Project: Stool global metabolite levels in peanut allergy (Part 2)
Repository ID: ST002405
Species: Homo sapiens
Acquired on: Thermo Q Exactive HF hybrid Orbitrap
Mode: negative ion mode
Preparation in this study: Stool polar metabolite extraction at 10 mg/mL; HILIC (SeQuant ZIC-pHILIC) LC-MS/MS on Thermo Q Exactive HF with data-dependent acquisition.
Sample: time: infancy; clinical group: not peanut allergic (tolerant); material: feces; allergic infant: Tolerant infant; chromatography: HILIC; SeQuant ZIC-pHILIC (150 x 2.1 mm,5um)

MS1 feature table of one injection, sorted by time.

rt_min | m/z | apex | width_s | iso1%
12.58 | 549.1133 | 7.1e4 | 21 | -
12.58 | 274.1044 | 4.4e4 | 12 | -
12.58 | 157.0137 | 3.5e4 | 10 | -
12.58 | 218.0122 | 3.5e4 | 10 | -
12.60 | 191.0683 | 1.1e5 | 7 | -
12.60 | 172.9572 | 6.3e4 | 12 | -
12.60 | 96.9764 | 5.4e4 | 14 | -
12.60 | 105.9350 | 4.1e4 | 24 | -
12.60 | 282.2518 | 2.9e4 | 26 | -
12.62 | 117.0407 | 1.7e5 | 7 | -
12.62 | 129.0913 | 3.9e4 | 9 | -
12.62 | 404.1042 | 3.1e4 | 15 | -
12.64 | 134.9605 | 3.9e4 | 5 | -
12.64 | 129.0550 | 3.8e4 | 28 | -
12.64 | 111.0191 | 3.7e4 | 18 | -
12.64 | 119.0232 | 3.2e4 | 10 | -
12.64 | 213.0016 | 3.1e4 | 6 | -
12.66 | 92.0204 | 4.9e4 | 25 | -
12.66 | 515.1252 | 4.9e4 | 30 | 26
12.66 | 132.0659 | 4.4e4 | 5 | -
12.66 | 113.0233 | 3.6e4 | 9 | -
12.66 | 129.0186 | 3.5e4 | 6 | -
12.68 | 359.0651 | 1.2e5 | 37 | 16
12.68 | 122.9667 | 8.6e4 | 31 | -
12.68 | 102.0551 | 4.5e4 | 17 | -
12.68 | 99.0078 | 3.7e4 | 5 | -
12.70 | 144.9814 | 5.0e4 | 13 | -
12.70 | 145.0446 | 4.8e4 | 5 | -
12.70 | 103.9980 | 4.0e4 | 22 | -
12.70 | 93.0003 | 3.3e4 | 18 | -
12.70 | 132.0295 | 2.8e4 | 12 | -
12.73 | 131.0342 | 5.2e4 | 14 | -
12.73 | 74.9926 | 5.0e4 | 37 | -
12.73 | 190.0352 | 4.3e4 | 16 | -
12.73 | 256.5525 | 3.7e4 | 26 | -
12.73 | 123.9012 | 3.4e4 | 9 | -
12.73 | 133.0136 | 3.3e4 | 9 | -
12.73 | 143.0707 | 3.2e4 | 5 | -
12.73 | 135.0445 | 3.0e4 | 8 | -
12.77 | 175.0243 | 6.3e4 | 16 | -
12.77 | 113.0236 | 3.8e4 | 12 | -
12.79 | 144.9825 | 4.5e4 | 9 | -
12.79 | 161.0085 | 4.1e4 | 5 | -
12.79 | 160.0245 | 3.0e4 | 7 | -
12.79 | 166.0142 | 2.8e4 | 5 | -
12.79 | 233.0774 | 2.8e4 | 26 | -
12.81 | 122.0241 | 3.4e4 | 16 | -
12.84 | 94.9965 | 4.1e4 | 15 | -
12.84 | 102.0551 | 3.3e4 | 11 | -
12.84 | 178.0718 | 3.1e4 | 11 | -
12.86 | 103.0215 | 7.6e4 | 6 | -
12.88 | 161.0087 | 4.6e4 | 8 | -
12.88 | 93.0003 | 3.5e4 | 23 | -
12.91 | 102.9833 | 9.3e4 | 4 | -
12.91 | 239.0162 | 2.9e4 | 14 | -
12.93 | 103.0212 | 1.3e5 | 4 | -
12.93 | 247.0305 | 1.2e5 | 15 | -
12.93 | 93.0179 | 3.5e4 | 35 | -
12.97 | 89.0085 | 3.6e4 | 17 | -
12.99 | 96.9763 | 4.9e4 | 24 | -
13.01 | 102.9834 | 1.3e5 | 11 | -
13.01 | 91.0389 | 8.4e4 | 17 | -
13.01 | 105.9350 | 3.9e4 | 27 | -
13.01 | 143.0707 | 3.1e4 | 19 | -
13.04 | 103.0213 | 1.1e5 | 6 | -
13.04 | 94.9625 | 4.3e4 | 12 | -
13.04 | 103.9980 | 3.8e4 | 17 | -
13.06 | 115.0393 | 3.9e4 | 38 | -
13.06 | 115.0026 | 3.8e4 | 6 | -
13.09 | 133.0409 | 6.2e4 | 5 | -
13.09 | 94.9961 | 4.3e4 | 11 | -
13.09 | 102.0552 | 3.8e4 | 16 | -
13.13 | 175.0242 | 1.1e5 | 15 | -
13.13 | 247.0455 | 3.9e4 | 16 | 7
13.15 | 133.0415 | 1.2e5 | 13 | -
13.15 | 132.9860 | 7.0e4 | 8 | -
13.15 | 165.0402 | 3.4e4 | 110 | -
13.15 | 129.0550 | 3.3e4 | 17 | -
13.15 | 260.0411 | 2.8e4 | 11 | -
13.17 | 200.9857 | 5.8e4 | 14 | -
13.17 | 89.0386 | 4.3e4 | 44 | -
13.17 | 94.9964 | 4.2e4 | 31 | -
13.17 | 587.1463 | 3.1e4 | 17 | 36
13.17 | 216.1347 | 2.8e4 | 16 | -
13.19 | 503.1618 | 1.3e5 | 37 | 23
13.19 | 101.0234 | 5.5e4 | 32 | -
13.19 | 202.1191 | 3.3e4 | 14 | -
13.22 | 102.0551 | 3.6e4 | 12 | -
13.22 | 123.9013 | 2.9e4 | 31 | -
13.26 | 132.9858 | 1.3e5 | 12 | 3
13.26 | 210.0402 | 4.1e4 | 13 | -
13.26 | 230.1254 | 3.1e4 | 14 | -
13.26 | 243.0178 | 2.9e4 | 16 | -
13.28 | 143.0706 | 3.5e4 | 9 | -
13.28 | 133.0401 | 3.5e4 | 20 | -
13.28 | 129.0550 | 3.4e4 | 17 | -
13.28 | 123.9014 | 3.2e4 | 18 | -
13.28 | 151.0395 | 3.0e4 | 39 | -
13.30 | 91.0389 | 8.7e4 | 39 | -
13.30 | 93.0003 | 3.9e4 | 17 | -
